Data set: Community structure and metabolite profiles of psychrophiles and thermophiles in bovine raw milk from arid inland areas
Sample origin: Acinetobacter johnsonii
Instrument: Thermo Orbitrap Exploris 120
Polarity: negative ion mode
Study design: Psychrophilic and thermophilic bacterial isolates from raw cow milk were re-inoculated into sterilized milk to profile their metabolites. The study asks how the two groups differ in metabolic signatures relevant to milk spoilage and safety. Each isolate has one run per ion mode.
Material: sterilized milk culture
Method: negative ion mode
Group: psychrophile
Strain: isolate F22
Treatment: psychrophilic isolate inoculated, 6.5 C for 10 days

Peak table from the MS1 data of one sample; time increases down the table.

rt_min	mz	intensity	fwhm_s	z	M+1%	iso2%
1.06	133.0147	1.3e4	22	-	-	-
1.06	363.9434	1.1e4	8	-	-	-
1.06	282.9370	1.1e4	12	-	-	-
1.06	169.0148	1.1e5	57	-	-	-
1.06	462.8892	1.9e4	7	1	29	-
1.06	514.8986	1.9e4	9	-	-	-
1.07	154.9479	4.3e4	15	-	-	-
1.07	235.9543	2.7e4	32	-	-	-
1.07	173.0359	1.3e4	7	-	-	-
1.08	129.0561	1.5e5	11	1	9	-
1.08	255.9689	1.4e4	7	-	-	-
1.09	155.0104	2.2e4	27	-	-	-
1.09	126.0312	1.1e4	2	-	-	-
1.10	424.9123	2.6e4	19	-	-	-
1.10	368.8721	2.1e4	28	-	-	-
1.10	112.0044	1.9e4	4	-	-	-
1.10	396.9153	1.5e4	23	-	-	-
1.10	466.9747	1.1e4	13	-	-	-
1.10	440.8898	1.0e4	7	-	-	-
1.11	101.0248	1.2e5	4	-	-	-
1.11	424.9891	1.4e4	10	-	-	-
1.11	155.0467	1.1e4	11	-	-	-
1.11	115.9211	9.7e3	7	-	-	-
1.11	132.9239	2.2e4	4	-	-	-
1.11	151.0266	1.8e4	2	-	-	-
1.11	274.0940	1.5e4	3	-	-	-
1.11	114.0200	9.7e3	21	-	-	-
1.12	137.0361	7.2e4	3	1	6	-
1.12	214.9497	1.5e4	4	-	-	-
1.12	126.0312	1.1e4	5	-	-	-
1.12	125.0248	3.8e4	4	-	-	-
1.12	198.9547	2.1e4	3	-	-	-
1.12	112.9883	1.1e4	4	-	-	-
1.13	187.0618	1.1e5	10	1	10	-
1.13	347.0116	7.7e4	10	1	16	-
1.13	186.0777	2.2e4	2	-	-	-
1.13	218.1041	1.8e4	2	-	-	-
1.13	131.0718	1.4e4	4	-	-	-
1.13	433.0421	1.3e4	2	-	-	-
1.13	243.0629	1.3e4	3	-	-	-
1.13	257.0787	1.3e4	3	-	-	-
1.13	199.0981	1.2e4	11	-	-	-
1.13	407.0773	1.1e4	2	-	-	-
1.13	185.0097	9.6e3	10	-	-	-
1.13	301.0000	8.5e4	2	-	-	-
1.13	186.1141	8.2e4	2	1	11	-
1.13	158.0827	5.5e4	3	-	-	-
1.13	122.0252	4.8e4	13	-	-	-
1.13	201.1137	4.3e4	3	1	14	-
1.13	130.9990	2.4e4	2	-	-	-
1.13	400.1079	2.4e4	2	-	-	-
1.13	198.0048	2.3e4	2	-	-	-
1.13	171.0668	2.2e4	4	-	-	-
1.13	209.0461	1.9e4	2	-	-	-
1.13	273.0658	1.8e4	1	-	-	-
1.13	232.0834	1.7e4	2	-	-	-
1.13	166.0515	1.5e4	3	-	-	-
1.13	317.0921	1.5e4	2	-	-	-
1.13	180.0670	1.5e4	2	-	-	-
1.13	256.0947	1.4e4	54	-	-	-
1.13	203.0930	1.4e4	2	-	-	-
1.13	994.3153	1.3e4	2	-	-	-
1.13	182.0101	1.3e4	3	-	-	-
1.13	179.0354	1.3e4	8	-	-	-
1.13	266.0902	1.2e4	2	-	-	-
1.13	196.0619	1.2e4	3	-	-	-
1.13	243.1245	1.2e4	3	-	-	-
1.13	188.0934	1.2e4	3	-	-	-
1.13	227.1043	1.2e4	1	-	-	-
1.13	215.0932	1.1e4	3	-	-	-
1.13	291.0156	1.1e4	2	-	-	-
1.13	213.1137	1.1e4	6	-	-	-
1.13	400.1990	1.0e4	2	-	-	-
1.13	194.0465	1.0e4	3	-	-	-
1.13	210.0778	9.7e3	2	-	-	-
1.13	247.1194	9.6e3	3	-	-	-
1.13	138.0564	9.6e3	4	-	-	-
1.13	213.0775	9.6e3	1	-	-	-
1.14	300.1825	6.5e4	3	1	18	-
1.14	111.0455	2.2e4	17	-	-	-
1.14	183.0303	2.1e4	3	-	-	-
1.14	201.0773	1.3e4	3	-	-	-
1.14	245.1037	1.3e4	3	-	-	-
1.14	172.0985	1.1e4	5	-	-	-
1.14	147.0667	1.0e4	12	-	-	-
1.14	184.9920	9.6e3	2	-	-	-
1.15	145.0511	5.2e4	62	-	-	-
1.15	227.0933	1.1e4	4	-	-	-
1.15	111.0204	6.1e4	3	-	-	-
1.15	118.9273	4.6e4	81	-	-	-
1.15	210.9323	3.2e4	46	-	-	-
1.15	302.0034	1.1e4	4	-	-	-
1.15	116.9235	1.0e4	6	-	-	-
1.15	183.0498	9.8e3	3	-	-	-
1.16	286.9128	1.8e4	16	-	-	-
1.16	241.0836	1.2e4	3	-	-	-
1.16	154.9992	9.8e3	3	-	-	-
1.16	101.0248	1.2e5	7	-	-	-
1.16	206.0135	5.3e4	2	-	-	-
1.17	208.9352	7.8e4	46	-	-	-
1.17	288.9098	9.6e3	19	-	-	-
1.17	115.0041	9.6e3	27	-	-	-
1.17	181.0149	1.7e4	22	-	-	-
1.17	508.8824	1.5e4	16	-	-	-
1.17	242.0078	1.5e4	3	-	-	-
1.17	450.9970	1.3e4	17	-	-	-
1.17	216.9857	1.0e4	3	-	-	-
1.18	225.0176	1.7e5	3	1	7	-
1.18	196.9106	6.7e4	63	-	-	-
1.18	408.9348	1.1e4	15	-	-	-
1.18	199.0075	6.2e4	3	-	-	-
1.18	214.9887	2.2e4	3	-	-	-
1.18	109.0048	1.0e4	10	-	-	-
1.19	192.0601	1.8e4	49	-	-	-
1.19	111.0204	6.1e4	3	-	-	-
1.19	197.9035	2.8e4	60	-	-	-
1.19	290.8948	2.1e4	38	-	-	-
1.20	524.8609	9.7e3	19	-	-	-
1.20	114.9345	7.5e4	17	-	-	-
1.22	158.9940	1.1e4	19	-	-	-
1.23	215.1293	2.5e4	5	-	-	-
1.23	200.9869	2.3e4	13	-	-	-
1.23	173.0360	1.2e4	4	-	-	-
1.23	112.9861	1.3e5	6	-	-	-
1.23	194.8970	4.0e4	63	-	-	-
1.23	383.0094	2.0e4	26	-	-	-
1.23	314.8487	1.2e4	11	-	-	-
1.24	126.0312	1.1e4	3	-	-	-
1.24	159.8932	1.1e4	10	-	-	-
1.24	117.9291	1.6e5	5	-	-	-
1.24	176.8953	2.9e4	59	-	-	-
1.25	300.0919	1.1e4	5	-	-	-
1.26	238.8708	1.1e5	104	-	-	-
1.26	259.0794	9.9e3	47	-	-	-
1.28	398.9868	1.4e4	21	-	-	-
1.28	126.0312	1.1e4	2	-	-	-
1.28	173.0364	1.1e4	7	-	-	-
1.29	101.0248	1.1e5	4	-	-	-
1.31	127.0153	3.1e4	250	-	-	-
1.31	227.0933	1.1e4	6	-	-	-
1.32	160.8931	1.1e4	43	-	-	-
1.32	340.9473	1.5e4	16	-	-	-
1.33	112.9861	1.1e5	3	-	-	-
1.33	512.9679	1.2e4	23	-	-	-
1.33	209.0825	1.0e4	15	-	-	-
1.35	101.0248	1.1e5	4	-	-	-
1.35	239.8721	6.3e4	98	-	-	-
1.35	194.9181	3.6e4	42	-	-	-
1.35	117.9291	1.6e5	24	-	-	-
1.35	318.8491	2.2e4	36	-	-	-
1.36	112.9861	9.9e4	6	-	-	-
1.36	182.0464	8.1e4	9	1	11	-
1.36	102.9339	1.0e4	15	-	-	-
1.36	173.0097	9.7e3	15	-	-	-
1.36	101.0249	9.8e4	2	-	-	-
1.37	114.9345	8.1e4	74	-	-	-
1.37	173.0360	1.1e4	3	-	-	-
1.37	209.9348	9.9e3	14	-	-	-
1.38	316.8484	1.6e4	37	-	-	-
1.38	159.0304	2.4e4	53	-	-	-
1.38	192.0671	1.8e4	4	-	-	-
1.39	240.8715	1.5e5	108	-	-	-
1.39	101.0248	1.0e5	2	-	-	-
1.39	272.9716	8.0e4	58	-	-	-
1.39	111.0204	6.7e4	12	-	-	-
1.39	236.8711	6.3e4	97	-	-	-
1.39	237.8719	9.7e4	109	-	-	-
1.39	339.7971	1.9e4	44	-	-	-
1.39	342.7988	1.7e4	37	-	-	-
1.39	317.8494	1.3e4	33	-	-	-
1.40	173.0558	1.2e4	3	-	-	-
1.40	394.8688	1.1e4	43	-	-	-
1.41	111.0204	5.6e4	3	-	-	-
1.41	315.8495	1.5e4	46	-	-	-
1.42	372.9024	1.4e4	32	-	-	-
1.42	312.8505	1.2e4	29	-	-	-
1.42	337.7975	2.4e4	42	-	-	-
1.42	400.7639	1.3e4	25	-	-	-
1.43	101.0248	1.1e5	5	-	-	-
1.43	336.7968	1.6e4	35	-	-	-
1.44	356.9249	3.5e4	34	-	-	-
1.44	238.0841	1.1e4	18	-	-	-
1.44	340.7968	3.8e4	46	-	-	-
1.44	338.7960	3.1e4	48	-	-	-
1.44	294.8320	2.8e4	51	-	-	-
1.44	116.9236	1.0e4	7	-	-	-
1.46	273.9724	1.2e4	9	-	-	-
1.46	334.7986	2.4e4	40	-	-	-
1.47	112.9555	1.6e4	30	-	-	-
1.47	112.9863	7.4e4	1	-	-	-
1.47	140.9866	1.3e4	32	-	-	-
1.47	398.7632	1.1e4	19	-	-	-
1.48	300.9666	2.1e4	48	-	-	-
1.49	173.0362	1.1e4	23	-	-	-
1.51	111.0204	5.9e4	15	-	-	-
1.52	216.8544	6.5e4	72	-	-	-
1.52	194.9216	1.4e4	55	-	-	-
1.52	460.9576	1.1e4	4	-	-	-
1.54	194.8913	1.2e4	27	-	-	-
1.54	214.8599	1.1e4	24	-	-	-
